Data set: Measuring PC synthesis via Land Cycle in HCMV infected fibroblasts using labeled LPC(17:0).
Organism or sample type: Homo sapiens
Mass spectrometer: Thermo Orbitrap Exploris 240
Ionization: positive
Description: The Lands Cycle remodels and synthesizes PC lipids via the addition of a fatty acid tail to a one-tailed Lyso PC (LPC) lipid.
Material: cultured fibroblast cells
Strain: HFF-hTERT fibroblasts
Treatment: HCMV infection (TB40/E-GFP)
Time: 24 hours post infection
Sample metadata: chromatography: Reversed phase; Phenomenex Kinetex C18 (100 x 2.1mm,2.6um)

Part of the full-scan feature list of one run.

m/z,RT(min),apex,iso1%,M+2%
277.180,12.96,7.1e4,-,-
803.667,12.96,5.5e4,-,-
978.796,12.97,7.6e4,-,-
977.792,12.97,7.6e4,-,-
1349.169,12.97,5.6e4,-,-
548.358,12.97,5.3e4,-,-
703.636,12.98,6.2e4,-,-
961.818,13.00,3.4e5,70,27
794.774,13.00,2.6e5,52,-
999.913,13.00,7.5e4,-,-
715.636,13.01,3.1e5,57,-
710.680,13.01,2.3e5,63,-
944.863,13.01,2.0e5,79,-
976.925,13.03,5.0e5,61,25
948.894,13.03,3.3e5,56,-
927.776,13.03,1.8e5,68,-
1347.159,13.03,1.7e5,77,-
938.852,13.03,7.7e4,80,-
512.264,13.03,5.5e4,-,-
1432.258,13.03,5.3e4,-,-
818.774,13.04,5.4e5,56,22
769.625,13.04,5.0e5,62,-
790.743,13.04,3.8e5,53,17
775.706,13.04,2.9e5,53,-
804.758,13.04,1.7e5,51,-
1032.894,13.04,1.2e5,-,-
830.774,13.04,1.1e5,66,-
987.834,13.04,1.0e5,70,-
821.639,13.04,6.9e4,-,-
1066.973,13.05,2.6e5,83,27
1017.286,13.05,6.8e4,148,-
994.878,13.07,7.9e4,-,-
1117.992,13.07,5.9e4,-,-
913.840,13.08,5.4e4,-,-
1020.894,13.08,5.2e4,-,-
953.792,13.09,7.5e4,52,-
1018.857,13.09,7.3e4,100,-
937.818,13.11,3.6e5,69,25
736.696,13.11,1.2e5,70,-
820.790,13.11,9.4e4,61,-
741.652,13.11,9.1e4,56,-
974.910,13.12,1.5e5,54,-
1002.941,13.12,1.4e5,87,-
1028.957,13.12,1.1e5,72,-
918.826,13.12,7.3e4,-,-
968.842,13.13,2.9e5,64,-
1052.936,13.13,1.5e5,78,38
922.915,13.13,9.5e4,72,-
894.847,13.13,9.4e4,74,-
1033.897,13.13,8.6e4,-,-
838.821,13.13,8.0e4,-,-
973.797,13.13,7.8e4,88,-
862.821,13.13,6.6e4,-,-
979.944,13.13,5.7e4,-,-
970.878,13.15,1.6e5,98,-
1054.972,13.15,7.1e4,87,-
774.711,13.16,6.4e5,51,16
858.805,13.16,4.8e5,59,22
779.667,13.16,3.9e5,52,18
795.641,13.16,8.7e4,53,-
998.946,13.16,5.8e4,-,-
816.759,13.16,5.7e4,-,-
1116.989,13.16,5.4e4,-,-
1001.929,13.16,5.3e4,-,-
1042.972,13.18,3.9e5,-,-
844.791,13.18,7.5e4,67,-
447.156,13.18,5.6e4,-,-
782.774,13.19,3.8e5,63,18
698.680,13.19,2.1e5,61,-
963.834,13.19,1.7e5,71,28
719.610,13.19,7.5e4,51,-
914.852,13.19,7.5e4,66,-
768.758,13.19,6.7e4,-,-
1078.952,13.20,4.2e5,74,-
1008.894,13.20,2.4e5,62,-
864.837,13.20,2.1e5,65,-
999.813,13.20,1.5e5,74,35
1064.935,13.20,7.4e4,75,-
1036.908,13.20,7.1e4,56,-
938.851,13.20,5.5e4,-,-
1043.976,13.22,3.1e5,32,-
948.930,13.22,1.8e5,68,-
978.920,13.22,1.4e5,83,-
920.863,13.22,1.2e5,73,-
869.792,13.22,9.6e4,71,-
996.894,13.22,6.6e4,-,-
1004.954,13.22,6.6e4,58,-
894.826,13.23,2.5e5,77,31
766.743,13.23,2.5e5,56,-
1436.314,13.23,1.7e5,111,73
1092.989,13.23,1.0e5,85,-
751.705,13.23,1.0e5,-,-
780.758,13.23,7.4e4,76,-
1431.359,13.23,6.9e4,138,-
1119.928,13.23,6.3e4,77,-
814.629,13.23,5.5e4,-,-
745.625,13.24,3.2e5,63,-
794.774,13.24,3.1e5,65,20
797.638,13.24,7.7e4,-,-
1028.936,13.24,7.5e4,90,-
1457.272,13.24,7.1e4,108,-
807.778,13.24,5.5e4,-,-
762.711,13.26,1.7e5,53,-
846.805,13.26,1.4e5,75,-
944.842,13.26,1.3e5,86,-
767.667,13.26,1.1e5,61,40
800.727,13.26,1.0e5,-,-
1054.796,13.26,8.6e4,166,-
1000.925,13.26,5.7e4,-,-
1373.178,13.27,2.1e5,80,83
946.879,13.27,1.7e5,74,-
1030.972,13.27,7.3e4,-,-
1378.133,13.27,5.9e4,89,-
1004.936,13.29,2.2e5,85,25
1119.004,13.29,9.8e4,55,-
1020.873,13.29,8.4e4,86,-
1031.976,13.29,7.9e4,-,-
920.841,13.30,4.2e5,70,23
1054.951,13.30,2.4e5,89,38
1034.910,13.30,1.5e5,79,-
925.797,13.30,1.1e5,84,-
890.852,13.30,8.1e4,74,-
974.946,13.30,7.2e4,62,-
617.466,13.30,5.2e4,-,-
970.857,13.31,4.9e5,73,31
975.813,13.31,1.2e5,75,-
984.894,13.34,5.9e5,73,-
913.818,13.34,3.7e5,72,25
1068.988,13.34,2.4e5,71,34
978.941,13.34,2.3e5,74,-
820.790,13.34,1.7e5,65,-
771.641,13.34,1.6e5,59,-
792.758,13.34,1.2e5,49,-
989.849,13.34,1.2e5,80,-
996.873,13.35,4.2e5,80,30
950.910,13.35,1.6e5,85,-
972.894,13.35,1.5e5,-,-
929.792,13.35,1.1e5,-,-
777.722,13.35,8.5e4,-,-
1459.284,13.35,6.7e4,-,-
1080.967,13.37,1.8e5,82,39
1001.828,13.37,8.8e4,74,-
1377.201,13.37,7.1e4,-,-
826.743,13.38,1.1e5,68,-
910.836,13.38,6.8e4,-,-
946.857,13.40,2.5e5,69,-
1030.951,13.41,1.2e5,80,33
1095.004,13.41,1.1e5,-,-
1091.806,13.41,8.3e4,148,-
976.925,13.41,6.1e4,66,-
951.813,13.41,5.9e4,-,-
934.878,13.42,5.7e5,65,24
1018.972,13.42,3.0e5,86,24
939.834,13.42,1.3e5,74,30
1004.957,13.42,6.5e4,57,-
908.842,13.42,5.5e4,87,-
1010.910,13.44,1.7e5,82,-
743.667,13.45,2.1e5,63,-
822.805,13.45,2.1e5,56,-
1096.008,13.45,9.3e4,-,-
1044.988,13.46,5.3e5,71,26
797.656,13.46,2.8e5,64,-
846.805,13.46,2.6e5,57,-
738.712,13.46,2.2e5,49,-
965.850,13.46,2.0e5,68,24
818.774,13.46,2.0e5,63,-
370.355,13.46,1.5e5,-,-
803.738,13.46,1.5e5,-,-
1030.973,13.46,1.2e5,62,-
832.790,13.46,7.5e4,-,-
1002.941,13.48,8.7e4,60,-
858.805,13.48,6.0e4,-,-
981.824,13.48,5.2e4,-,-
1034.909,13.49,9.5e4,-,-
934.857,13.49,7.4e4,93,-
764.728,13.52,8.0e4,63,-
998.910,13.52,5.8e4,-,-
1037.929,13.53,8.5e4,-,-
866.852,13.53,6.0e4,-,-
950.946,13.53,6.0e4,-,-
1071.004,13.55,3.5e5,74,31
1056.989,13.55,7.2e4,81,80
1121.020,13.55,6.9e4,76,-
896.841,13.56,3.6e5,58,26
980.935,13.56,1.7e5,82,25
991.865,13.56,1.3e5,89,-
1128.815,13.56,8.3e4,137,-
1028.957,13.56,5.8e4,-,-
848.818,13.56,5.5e4,81,-
1056.967,13.57,1.6e5,77,36
802.743,13.57,9.1e4,-,-
1022.889,13.57,7.1e4,-,-
886.836,13.57,6.1e4,-,-
972.873,13.59,3.1e5,71,-
977.829,13.59,9.1e4,52,-
1485.302,13.60,6.9e4,106,93
976.962,13.60,5.9e4,94,-
927.812,13.61,4.3e5,66,23
992.935,13.61,1.9e5,79,-
623.576,13.61,1.7e5,50,-
965.908,13.61,1.2e5,-,-
1036.925,13.61,1.1e5,-,-
964.904,13.61,1.1e5,-,-
892.868,13.61,8.9e4,56,-
731.667,13.63,2.9e5,60,-
726.712,13.63,1.8e5,36,-
999.892,13.63,1.5e5,32,-
1083.986,13.63,7.5e4,-,-
810.806,13.64,2.2e5,73,-
918.883,13.64,9.5e4,75,-
1063.944,13.64,6.8e4,-,-
1062.941,13.64,5.3e4,-,-
1002.977,13.66,5.9e4,60,-
794.774,13.67,5.7e5,65,25
998.889,13.67,2.0e5,-,-
1401.209,13.67,1.8e5,96,73
808.789,13.67,1.7e5,-,-
809.793,13.67,1.4e5,-,-
1018.951,13.67,1.4e5,102,49
974.910,13.67,1.4e5,86,-
825.670,13.67,1.2e5,65,-
1147.959,13.67,1.0e5,92,-
766.743,13.67,7.6e4,-,-
976.892,13.67,7.1e4,-,-
815.641,13.67,6.4e4,-,-
773.656,13.68,6.0e5,61,11
1492.377,13.68,4.9e5,115,69
953.828,13.68,4.0e5,71,20
1487.422,13.68,3.0e5,112,65
779.737,13.68,3.0e5,57,-
649.592,13.68,2.4e5,49,-
834.805,13.68,1.6e5,70,-
990.919,13.68,1.3e5,72,-
517.447,13.68,1.3e5,29,-
1097.020,13.68,1.2e5,59,-
828.758,13.68,9.8e4,-,-
728.667,13.68,8.6e4,-,-
1082.983,13.68,8.4e4,-,-
735.701,13.68,8.0e4,-,-
1012.924,13.70,1.9e5,88,26
425.174,13.70,1.1e5,28,-
1000.925,13.70,7.3e4,69,-
484.275,13.70,6.4e4,-,-
1166.324,13.71,1.5e5,108,-
904.833,13.71,1.3e5,-,-
1017.881,13.71,5.6e4,78,-
447.156,13.71,5.5e4,-,-
936.894,13.74,1.4e5,79,-
848.821,13.74,1.1e5,78,-
1020.988,13.74,9.4e4,52,-
1024.904,13.74,7.8e4,83,-
441.298,13.74,6.5e4,-,-
1108.998,13.74,5.9e4,-,-
862.836,13.75,6.4e5,71,20
783.698,13.75,5.6e5,55,18
820.790,13.75,8.1e4,71,-
799.672,13.77,9.1e4,74,-
974.889,13.78,2.8e5,67,-
1058.982,13.78,1.8e5,69,23
979.846,13.78,8.4e4,-,-
1123.035,13.78,7.8e4,72,-
1032.987,13.78,5.4e4,-,-
962.910,13.79,4.2e5,74,25
1047.004,13.79,2.2e5,88,38
1038.941,13.79,9.8e4,86,-
854.774,13.81,1.3e5,66,-
967.866,13.81,8.3e4,94,61
859.729,13.81,6.0e4,58,-
936.873,13.82,7.5e4,72,97
1059.004,13.83,5.5e4,-,-
988.926,13.85,5.8e5,74,24
1073.020,13.85,3.6e5,68,28
993.881,13.85,1.4e5,89,21
1202.833,13.85,6.5e4,168,-
759.698,13.86,6.2e4,-,-
1060.007,13.86,5.9e4,-,-
962.889,13.87,7.6e4,53,-
771.698,13.89,3.0e5,42,13
766.743,13.89,2.4e5,70,-
850.836,13.89,2.2e5,67,22
1429.240,13.89,1.1e5,-,-
888.852,13.89,7.7e4,-,-
804.759,13.89,7.4e4,81,-
809.714,13.89,5.3e4,57,-
1014.941,13.90,2.2e5,58,-
1000.905,13.90,1.9e5,71,35
1099.036,13.90,1.3e5,80,-
1084.999,13.90,9.9e4,78,-
1026.942,13.92,5.5e4,-,-
1430.243,13.94,8.0e4,101,86
924.873,13.96,2.8e5,78,20
929.828,13.96,9.7e4,42,-
1008.967,13.97,1.8e5,78,25
920.899,13.97,7.8e4,73,-
1004.993,13.97,7.8e4,-,-
1240.344,14.00,1.3e5,137,-
992.936,14.00,6.3e4,56,-
1034.983,14.01,3.4e5,72,29
955.844,14.01,1.9e5,50,-
946.915,14.01,1.1e5,58,-
1031.009,14.01,8.7e4,64,-
1020.967,14.01,6.8e4,82,-
951.870,14.03,5.6e4,-,-
209.117,14.04,5.8e5,-,-
976.904,14.05,2.3e5,61,21
1060.998,14.05,1.2e5,75,-
838.836,14.07,6.3e5,58,21
754.743,14.07,4.1e5,54,18
775.672,14.07,1.0e5,50,-
796.790,14.07,7.0e4,58,-
836.821,14.08,7.9e4,62,-
857.792,14.08,5.9e4,-,-
763.729,14.08,5.6e4,-,-
856.789,14.08,5.3e4,-,-
850.836,14.09,2.4e5,67,-
801.688,14.09,2.2e5,67,14
807.769,14.09,1.3e5,65,-
1549.444,14.09,9.3e4,-,-
822.805,14.11,1.9e5,69,-
964.926,14.11,9.9e4,55,-
1040.955,14.11,7.7e4,94,-
853.701,14.11,6.4e4,-,-
862.836,14.11,5.7e4,-,-
1276.854,14.12,7.2e4,147,-
904.832,14.15,1.0e5,-,-
990.941,14.16,2.4e5,83,26
1075.036,14.16,1.5e5,77,37
1457.271,14.16,8.6e4,89,-
1002.920,14.18,7.1e4,68,-
806.774,14.18,6.4e4,-,-
890.868,14.18,6.3e4,-,-
1101.051,14.19,9.0e4,91,-
1016.957,14.20,1.8e5,64,19
882.805,14.20,6.5e4,80,-
1313.863,14.25,6.5e4,203,-
1042.972,14.25,6.2e4,65,-
1028.935,14.26,7.2e4,79,-
878.817,14.29,9.3e4,-,-
794.774,14.29,6.6e4,59,-
799.729,14.29,6.5e4,81,-
773.714,14.29,5.3e4,-,-
852.852,14.29,5.2e4,-,-
948.931,14.33,6.2e4,67,-
1033.024,14.33,5.8e4,72,-
952.904,14.34,7.2e4,76,-
1351.372,14.37,9.4e4,112,-
978.920,14.38,1.0e5,73,-
1004.936,14.42,7.3e4,93,-
1089.030,14.42,5.2e4,81,-
1281.052,14.45,3.9e5,95,42
1365.146,14.45,1.6e5,114,55
492.426,14.45,8.1e4,-,-
1286.007,14.46,1.1e5,102,-
1351.130,14.46,5.4e4,85,-
787.729,14.48,3.3e5,61,18
866.868,14.48,3.2e5,68,17
369.352,14.48,2.8e5,36,-
782.774,14.48,2.0e5,62,17
1388.382,14.48,8.9e4,141,-
808.790,14.49,1.5e5,57,-
892.883,14.49,1.3e5,63,-
803.703,14.49,5.8e4,53,-
813.745,14.51,1.3e5,65,-
546.360,14.62,6.6e4,-,-
1464.899,14.70,5.6e4,-,-
1263.187,14.71,1.0e5,117,57
1462.900,14.71,8.4e4,127,-
1006.951,14.74,8.7e4,70,-
1032.967,14.78,1.0e5,97,-
1117.061,14.78,6.7e4,78,-
1499.410,14.81,6.6e4,144,-
703.584,14.96,8.3e4,59,-
1573.428,14.99,5.8e4,115,-
904.832,15.01,8.6e4,-,-
1034.983,15.08,6.4e4,-,-
878.817,15.12,8.0e4,-,-
1331.250,15.14,3.4e5,90,60
1415.343,15.14,8.9e4,104,56
1337.208,15.14,8.7e4,-,-
1336.205,15.14,6.5e4,-,-
1648.446,15.18,9.2e4,104,-
1685.457,15.25,7.1e4,135,93
1685.956,15.25,7.1e4,136,-
676.556,15.30,6.9e4,-,-
1722.466,15.31,6.2e4,129,-
1722.966,15.33,5.6e4,142,-
209.117,15.36,6.3e5,-,-
648.462,15.36,7.5e4,-,-
962.910,15.36,6.7e4,-,-
904.832,15.41,8.7e4,-,-
878.816,15.41,8.1e4,-,-
1760.475,15.41,7.8e4,119,-
1797.484,15.46,5.4e4,-,-
1400.315,15.55,1.7e5,41,-
1399.312,15.55,1.1e5,-,-
414.269,15.56,2.5e5,-,-
497.382,15.56,1.2e5,-,-
492.425,15.63,8.9e4,-,-
490.389,15.82,6.5e4,-,-
394.178,15.88,5.7e4,-,-
